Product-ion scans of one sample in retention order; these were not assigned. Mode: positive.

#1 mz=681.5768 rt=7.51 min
(97.081 6),
(113.077 5),
(115.091 100),
(116.076 15),
(116.094 5),
(133.098 9),
(141.069 8),
(159.079 16),
(237.223 12),
(333.292 18),
(334.294 5),
(351.299 69),
(352.287 41),
(353.290 9),
(369.311 59),
(370.310 13),
(387.322 8),
(681.577 37)

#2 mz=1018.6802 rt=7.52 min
(744.501 5),
(745.506 2),
(746.507 1),
(930.626 1),
(931.639 1),
(1018.681 100)

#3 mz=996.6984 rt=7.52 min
(213.196 10),
(255.170 25),
(270.218 15),
(340.259 33),
(368.253 100),
(369.256 25),
(374.289 16),
(453.305 96),
(454.308 22),
(467.319 23),
(510.326 89),
(511.331 31),
(512.331 7),
(524.340 8),
(538.361 7),
(623.411 24),
(624.414 9),
(722.511 7)

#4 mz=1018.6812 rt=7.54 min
(744.503 3),
(745.505 1),
(772.534 3),
(773.533 1),
(958.661 1),
(959.659 1),
(1018.682 100)

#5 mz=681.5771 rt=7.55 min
(115.091 100),
(116.074 14),
(116.092 8),
(133.103 8),
(159.080 5),
(237.223 8),
(333.288 16),
(351.299 52),
(352.286 34),
(353.291 8),
(369.311 51),
(370.314 8),
(387.317 8),
(581.243 8),
(582.249 6),
(637.308 4),
(638.304 4),
(681.583 30)

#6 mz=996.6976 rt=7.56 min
(100.118 29),
(255.170 37),
(270.219 39),
(340.258 26),
(354.238 76),
(354.273 37),
(368.253 88),
(382.268 100),
(383.270 22),
(453.306 83),
(454.304 25),
(467.321 31),
(481.335 98),
(482.339 21),
(510.326 57),
(511.331 29),
(524.347 25),
(538.361 70)

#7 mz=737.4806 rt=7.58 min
(184.075 100),
(207.099 46),
(211.062 48),
(223.131 52),
(263.129 45),
(333.204 28),
(335.147 50),
(407.240 30),
(423.234 74),
(435.238 30),
(447.235 31),
(559.361 30),
(573.340 30),
(577.369 54),
(578.374 31),
(591.385 26),
(607.342 29),
(737.481 84)

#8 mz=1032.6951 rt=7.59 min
(355.196 1),
(593.274 11),
(594.278 3),
(758.517 6),
(759.520 2),
(760.521 1),
(944.638 4),
(945.648 2),
(946.650 1),
(1030.680 3),
(1032.698 100)

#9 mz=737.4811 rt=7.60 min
(184.076 100),
(207.100 23),
(211.058 17),
(263.126 37),
(333.202 16),
(335.143 19),
(407.243 17),
(423.234 25),
(435.233 28),
(445.258 16),
(447.233 78),
(448.241 28),
(461.250 39),
(573.350 20),
(577.370 41),
(578.371 20),
(607.347 40),
(737.484 38)

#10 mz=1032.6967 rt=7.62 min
(146.986 1),
(300.156 1),
(368.245 1),
(369.265 1),
(384.196 1),
(440.251 1),
(561.352 1),
(593.278 5),
(594.276 2),
(645.422 1),
(758.513 7),
(759.521 4),
(782.602 1),
(944.625 1),
(945.646 1),
(946.573 1),
(1030.684 13),
(1032.697 100)

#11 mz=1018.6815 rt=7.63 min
(744.503 7),
(745.508 2),
(746.515 1),
(930.628 1),
(931.635 1),
(932.640 1),
(1018.682 100)

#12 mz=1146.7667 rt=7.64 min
(146.989 2),
(184.073 9),
(189.130 2),
(355.203 2),
(427.319 2),
(468.278 3),
(468.335 3),
(524.354 2),
(525.342 3),
(667.400 2),
(758.517 11),
(759.518 3),
(760.515 3),
(782.565 2),
(808.603 2),
(1032.682 4),
(1033.681 4),
(1146.773 100)

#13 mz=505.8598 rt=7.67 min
(109.106 13),
(127.116 21),
(143.122 19),
(156.141 10),
(157.134 9),
(184.136 47),
(185.165 17),
(197.134 8),
(213.163 10),
(213.197 27),
(255.170 15),
(270.219 100),
(271.218 19),
(368.250 12),
(369.286 55),
(370.288 17),
(465.295 13),
(482.371 30)

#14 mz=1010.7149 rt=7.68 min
(213.196 12),
(255.171 19),
(270.178 5),
(270.218 17),
(286.237 7),
(340.259 31),
(341.263 8),
(368.254 99),
(369.258 18),
(374.290 16),
(467.321 100),
(468.326 31),
(487.375 8),
(524.343 80),
(525.348 26),
(544.394 10),
(637.427 19),
(638.428 7)

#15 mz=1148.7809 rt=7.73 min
(184.073 1),
(368.252 2),
(467.322 2),
(524.343 1),
(758.519 5),
(759.510 3),
(808.581 2),
(944.644 2),
(945.636 2),
(1032.662 1),
(1033.686 1),
(1146.766 100),
(1148.780 75)

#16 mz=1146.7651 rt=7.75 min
(184.079 1),
(355.190 1),
(368.252 1),
(454.248 1),
(467.316 2),
(468.277 1),
(477.178 1),
(524.335 1),
(539.318 2),
(688.455 1),
(732.503 1),
(758.521 5),
(759.513 1),
(760.503 1),
(808.583 2),
(944.646 2),
(1032.667 3),
(1146.766 100)

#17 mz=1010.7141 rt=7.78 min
(213.197 10),
(255.170 21),
(270.217 24),
(340.258 32),
(341.261 6),
(368.252 100),
(369.257 21),
(374.288 14),
(439.327 5),
(467.321 89),
(468.325 24),
(487.372 10),
(524.342 69),
(525.345 22),
(544.392 11),
(637.426 20),
(638.430 8),
(736.531 11)

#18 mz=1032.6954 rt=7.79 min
(259.172 1),
(758.515 3),
(759.518 2),
(944.643 1),
(945.660 1),
(1032.698 100)

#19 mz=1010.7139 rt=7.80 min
(213.197 9),
(255.172 22),
(268.226 10),
(270.215 24),
(340.257 34),
(368.253 97),
(369.260 27),
(374.289 18),
(456.342 8),
(467.323 100),
(468.326 23),
(487.373 8),
(524.343 75),
(525.345 13),
(544.396 10),
(637.434 17),
(638.429 10),
(736.535 7)

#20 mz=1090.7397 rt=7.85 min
(184.078 6),
(300.289 4),
(440.253 4),
(463.308 4),
(467.320 4),
(470.339 5),
(563.370 4),
(631.413 13),
(653.362 6),
(666.648 13),
(667.625 6),
(689.453 6),
(702.463 9),
(703.463 5),
(744.510 10),
(745.503 10),
(746.517 6),
(1090.744 100)

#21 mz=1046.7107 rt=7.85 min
(202.181 1),
(239.180 1),
(277.211 1),
(355.201 1),
(368.254 2),
(369.216 1),
(454.267 1),
(482.289 1),
(564.637 1),
(673.382 1),
(744.504 3),
(772.524 3),
(773.527 2),
(808.577 1),
(957.602 1),
(959.679 1),
(1044.688 2),
(1046.712 100)

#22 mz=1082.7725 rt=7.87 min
(213.197 12),
(255.170 12),
(270.216 17),
(286.237 9),
(340.258 26),
(341.261 9),
(368.254 89),
(369.256 18),
(428.337 6),
(446.345 21),
(467.322 100),
(468.322 25),
(524.342 93),
(525.346 24),
(616.450 13),
(637.425 32),
(638.431 11),
(736.536 10)

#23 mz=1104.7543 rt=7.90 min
(263.132 3),
(291.234 3),
(369.319 3),
(440.251 6),
(496.366 4),
(664.653 3),
(667.371 4),
(680.651 4),
(681.589 4),
(681.643 5),
(682.639 27),
(683.633 9),
(684.634 3),
(684.660 4),
(738.415 4),
(944.634 4),
(1102.744 10),
(1104.758 100)

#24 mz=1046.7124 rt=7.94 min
(135.085 1),
(149.097 1),
(271.131 1),
(341.129 1),
(467.323 1),
(565.383 1),
(591.267 1),
(627.418 1),
(744.494 2),
(744.523 2),
(745.487 1),
(772.543 2),
(773.541 2),
(774.532 1),
(959.618 1),
(1043.663 2),
(1044.650 1),
(1046.713 100)

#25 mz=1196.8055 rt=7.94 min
(270.219 11),
(340.257 15),
(354.237 5),
(368.253 43),
(369.258 8),
(453.307 77),
(454.309 17),
(510.327 100),
(511.331 34),
(514.372 7),
(574.395 48),
(575.398 18),
(623.412 47),
(624.416 17),
(687.476 12),
(722.521 7),
(744.503 16),
(745.510 6)

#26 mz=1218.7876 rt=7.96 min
(184.075 11),
(453.299 3),
(455.251 3),
(510.313 2),
(589.549 4),
(596.412 2),
(605.546 4),
(624.401 2),
(626.401 2),
(744.500 7),
(745.513 4),
(748.468 2),
(752.578 2),
(808.464 2),
(808.586 3),
(836.542 2),
(972.641 4),
(1218.787 100)

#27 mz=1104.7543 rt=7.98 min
(440.240 1),
(589.555 1),
(667.383 1),
(682.632 2),
(683.645 1),
(758.512 3),
(759.515 3),
(760.513 1),
(944.644 1),
(945.655 1),
(1104.755 100)

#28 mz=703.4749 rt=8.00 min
(209.116 32),
(211.059 19),
(223.130 22),
(247.131 32),
(303.156 40),
(335.220 43),
(351.178 25),
(391.245 33),
(463.265 46),
(475.266 19),
(486.294 35),
(503.298 30),
(527.298 75),
(528.302 23),
(597.379 38),
(598.384 20),
(615.387 100),
(616.392 30)

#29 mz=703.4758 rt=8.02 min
(184.075 48),
(211.059 50),
(223.132 64),
(247.132 36),
(303.156 41),
(311.145 36),
(335.220 71),
(391.244 55),
(446.264 39),
(463.267 100),
(464.270 32),
(475.266 39),
(487.265 87),
(502.363 41),
(527.299 56),
(597.377 33),
(615.389 93),
(616.389 39)

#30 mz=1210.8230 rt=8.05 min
(270.218 10),
(340.259 14),
(368.253 67),
(369.256 16),
(467.322 99),
(468.325 26),
(514.373 9),
(524.344 100),
(525.348 32),
(574.395 68),
(575.399 24),
(637.429 53),
(638.431 19),
(687.480 18),
(688.485 8),
(736.537 8),
(744.500 33),
(745.506 13)

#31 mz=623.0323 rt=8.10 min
(287.949 5),
(289.942 5),
(331.953 11),
(333.948 5),
(351.960 8),
(393.970 21),
(395.967 5),
(413.975 13),
(415.972 14),
(455.988 20),
(457.982 5),
(475.992 20),
(477.987 36),
(540.006 100),
(541.009 12),
(558.017 33),
(620.704 4),
(623.031 93)

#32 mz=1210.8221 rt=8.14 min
(255.170 12),
(270.217 22),
(340.258 21),
(368.254 93),
(369.256 17),
(467.323 100),
(468.324 27),
(524.344 98),
(525.345 30),
(574.392 57),
(575.397 25),
(637.431 44),
(638.440 10),
(684.477 10),
(687.478 19),
(736.539 15),
(744.502 37),
(745.508 16)

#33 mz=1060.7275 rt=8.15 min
(643.380 1),
(758.513 3),
(759.523 1),
(813.486 1),
(944.643 1),
(945.649 1),
(973.591 4),
(974.594 2),
(1060.728 100)

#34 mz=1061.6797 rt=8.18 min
(589.331 9),
(603.348 8),
(629.365 11),
(630.386 7),
(643.385 8),
(653.381 8),
(683.446 8),
(699.439 8),
(741.456 10),
(755.474 13),
(789.482 8),
(813.480 19),
(901.569 17),
(933.553 8),
(973.591 54),
(974.595 29),
(975.593 9),
(1061.685 100)

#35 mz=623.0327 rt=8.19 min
(269.936 6),
(289.943 6),
(290.926 5),
(331.954 10),
(351.960 5),
(393.969 21),
(413.977 16),
(415.976 9),
(455.988 19),
(457.979 7),
(475.992 21),
(477.989 32),
(478.988 7),
(540.005 100),
(541.009 12),
(558.017 34),
(620.706 8),
(623.031 89)

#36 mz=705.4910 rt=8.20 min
(139.040 23),
(184.075 28),
(211.058 36),
(223.131 81),
(247.132 28),
(267.121 22),
(279.157 18),
(303.154 22),
(335.218 18),
(351.178 52),
(362.168 34),
(375.178 20),
(403.246 20),
(445.255 23),
(463.264 42),
(599.391 23),
(617.402 100),
(618.403 36)

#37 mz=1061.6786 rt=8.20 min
(333.203 15),
(571.360 12),
(587.355 18),
(589.340 18),
(603.350 14),
(627.349 13),
(629.360 13),
(715.450 15),
(723.439 13),
(741.450 17),
(743.458 11),
(755.481 17),
(813.476 15),
(901.563 22),
(973.588 35),
(974.589 25),
(975.585 12),
(1061.681 100)

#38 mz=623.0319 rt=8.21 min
(269.937 5),
(287.947 6),
(289.943 9),
(331.953 12),
(351.960 8),
(371.968 4),
(393.972 19),
(413.976 15),
(415.973 15),
(455.984 20),
(457.984 5),
(475.992 18),
(477.989 43),
(540.006 100),
(541.009 10),
(558.016 36),
(620.709 9),
(623.031 96)

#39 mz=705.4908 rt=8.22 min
(139.040 38),
(198.050 22),
(211.059 52),
(223.131 73),
(267.120 22),
(311.147 27),
(335.216 33),
(351.176 35),
(391.244 33),
(445.254 27),
(446.261 24),
(463.265 100),
(464.270 25),
(475.266 23),
(487.265 75),
(575.355 41),
(617.402 87),
(618.404 35)

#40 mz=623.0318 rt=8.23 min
(289.942 7),
(331.951 11),
(351.958 9),
(373.964 6),
(393.970 22),
(413.976 14),
(415.973 15),
(455.987 16),
(457.980 6),
(463.341 12),
(475.992 21),
(477.989 35),
(478.989 5),
(540.005 90),
(541.010 9),
(558.015 30),
(620.704 5),
(623.032 100)

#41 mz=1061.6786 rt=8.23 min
(335.222 14),
(589.332 21),
(603.352 16),
(615.348 13),
(627.341 14),
(629.376 17),
(645.372 14),
(715.444 18),
(739.446 16),
(741.457 14),
(773.454 27),
(813.477 14),
(901.559 23),
(902.570 14),
(933.551 32),
(934.564 22),
(973.599 16),
(1061.685 100)

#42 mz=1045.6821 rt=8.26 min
(457.263 14),
(536.607 100),
(537.310 15),
(547.290 14),
(571.365 16),
(573.336 14),
(589.324 28),
(603.348 16),
(615.354 23),
(699.436 19),
(713.444 14),
(883.603 17),
(886.563 18),
(957.598 41),
(958.600 17),
(1042.682 14),
(1043.675 31),
(1045.677 89)

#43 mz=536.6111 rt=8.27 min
(284.331 3),
(285.333 1),
(534.597 1),
(536.611 100)

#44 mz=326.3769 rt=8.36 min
(95.091 5),
(97.073 2),
(116.111 7),
(157.144 3),
(166.154 2),
(172.165 3),
(229.226 2),
(284.293 98),
(285.300 20),
(296.289 2),
(324.357 3),
(326.377 100)

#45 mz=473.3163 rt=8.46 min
(173.038 2),
(229.093 1),
(249.067 29),
(250.071 5),
(305.129 61),
(306.133 11),
(307.137 1),
(361.191 100),
(362.195 23),
(363.199 2),
(417.254 11),
(418.253 3),
(473.315 2)

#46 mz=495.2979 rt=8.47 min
(95.094 1),
(153.095 1),
(161.092 1),
(185.127 1),
(191.144 1),
(212.243 1),
(240.266 2),
(242.284 2),
(268.317 1),
(270.316 1),
(284.332 1),
(296.331 1),
(340.393 1),
(363.202 1),
(492.445 1),
(492.543 2),
(493.561 1),
(495.298 100)

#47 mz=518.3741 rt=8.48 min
(133.102 1),
(159.080 1),
(188.049 1),
(249.069 5),
(261.133 1),
(270.315 4),
(271.317 1),
(284.336 1),
(305.130 34),
(306.136 6),
(307.141 1),
(361.191 100),
(362.145 1),
(362.192 26),
(417.252 37),
(418.256 9),
(473.317 10),
(474.317 2)

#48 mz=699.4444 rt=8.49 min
(125.100 7),
(204.112 6),
(211.058 5),
(333.204 100),
(334.207 14),
(389.229 56),
(390.233 10),
(391.173 5),
(461.250 28),
(462.249 6),
(475.264 10),
(517.311 5),
(531.328 7),
(573.338 47),
(587.353 8),
(613.373 19),
(614.375 7),
(699.443 32)

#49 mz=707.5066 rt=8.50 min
(207.100 15),
(263.126 13),
(333.201 32),
(334.208 25),
(377.315 10),
(389.228 15),
(390.235 11),
(447.234 100),
(448.239 28),
(559.360 18),
(573.339 37),
(574.343 82),
(575.344 27),
(577.371 53),
(578.379 16),
(704.480 15),
(705.485 12),
(707.505 12)

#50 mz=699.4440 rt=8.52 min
(125.100 6),
(209.115 6),
(211.059 8),
(223.131 6),
(333.204 100),
(334.207 22),
(363.176 6),
(389.230 50),
(390.231 11),
(461.250 29),
(462.255 8),
(475.267 9),
(503.297 6),
(517.314 6),
(573.337 12),
(613.375 17),
(614.373 8),
(699.445 40)

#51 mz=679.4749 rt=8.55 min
(115.090 60),
(184.074 13),
(211.055 13),
(263.131 11),
(333.294 11),
(340.395 24),
(351.301 49),
(352.293 25),
(369.312 27),
(407.278 15),
(517.388 17),
(518.382 12),
(519.365 100),
(520.361 31),
(533.376 28),
(645.471 28),
(677.467 14),
(679.480 18)

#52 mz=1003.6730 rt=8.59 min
(240.060 16),
(296.191 24),
(355.195 43),
(389.225 17),
(405.221 16),
(440.249 41),
(515.330 18),
(536.611 28),
(571.357 24),
(629.374 27),
(667.377 22),
(755.464 21),
(756.474 22),
(843.554 28),
(844.566 20),
(915.580 73),
(916.587 41),
(1003.668 100)

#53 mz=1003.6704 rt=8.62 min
(296.195 24),
(355.202 32),
(381.251 43),
(429.223 28),
(440.249 45),
(454.265 37),
(587.360 21),
(589.334 31),
(601.327 20),
(629.361 20),
(667.378 24),
(715.440 21),
(741.451 21),
(755.470 23),
(875.554 37),
(876.558 20),
(915.596 30),
(1003.676 100)

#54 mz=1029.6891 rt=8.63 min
(317.209 28),
(333.202 36),
(335.218 43),
(613.370 26),
(629.366 40),
(669.391 26),
(739.474 35),
(755.470 29),
(757.480 27),
(781.490 27),
(795.498 28),
(811.573 25),
(853.506 59),
(854.509 30),
(941.597 100),
(942.605 74),
(943.610 27),
(1029.690 79)

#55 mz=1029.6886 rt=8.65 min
(335.220 24),
(613.371 16),
(629.371 23),
(643.380 20),
(669.399 23),
(739.476 17),
(763.479 15),
(781.489 34),
(782.494 17),
(795.504 20),
(851.573 15),
(853.512 40),
(854.514 20),
(923.588 22),
(941.601 100),
(942.602 61),
(943.604 19),
(1029.684 85)

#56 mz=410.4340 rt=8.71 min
(100.117 4),
(145.102 3),
(147.122 2),
(157.102 2),
(173.136 2),
(213.163 2),
(229.160 2),
(247.239 2),
(253.187 2),
(340.399 2),
(352.393 90),
(353.395 24),
(354.397 4),
(392.428 2),
(394.441 100),
(395.442 18),
(408.419 17),
(410.437 20)

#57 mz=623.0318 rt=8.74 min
(289.942 8),
(329.957 5),
(331.952 11),
(351.958 9),
(353.955 5),
(393.969 23),
(413.978 12),
(415.972 14),
(455.985 19),
(457.983 6),
(475.992 23),
(477.988 43),
(478.989 5),
(540.006 96),
(541.007 10),
(558.016 33),
(620.705 16),
(623.032 100)

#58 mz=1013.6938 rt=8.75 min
(296.198 27),
(355.200 46),
(454.266 55),
(643.376 25),
(667.388 27),
(685.463 27),
(702.456 29),
(741.488 27),
(755.510 27),
(757.488 33),
(797.483 34),
(849.593 32),
(853.581 30),
(854.597 29),
(885.558 31),
(925.611 59),
(926.600 31),
(1013.698 100)

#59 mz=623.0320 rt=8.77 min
(289.942 7),
(290.927 5),
(331.954 12),
(333.948 4),
(351.958 7),
(393.970 24),
(413.975 11),
(415.972 15),
(455.987 17),
(457.982 5),
(475.994 22),
(477.989 39),
(478.986 5),
(540.006 94),
(541.009 11),
(558.016 34),
(620.706 19),
(623.032 100)

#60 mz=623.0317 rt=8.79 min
(289.943 5),
(331.953 12),
(351.959 8),
(353.956 5),
(393.970 20),
(395.965 5),
(413.976 12),
(415.971 14),
(455.989 20),
(457.983 6),
(475.993 19),
(477.990 33),
(478.988 5),
(540.006 100),
(541.006 11),
(558.015 35),
(620.703 16),
(623.032 94)

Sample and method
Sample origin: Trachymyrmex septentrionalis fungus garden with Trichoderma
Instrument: impact
Treatment: Trichoderma sp. JKS1884
Material: fungus garden
Extract: dichloromethane-methanol 2:1
Data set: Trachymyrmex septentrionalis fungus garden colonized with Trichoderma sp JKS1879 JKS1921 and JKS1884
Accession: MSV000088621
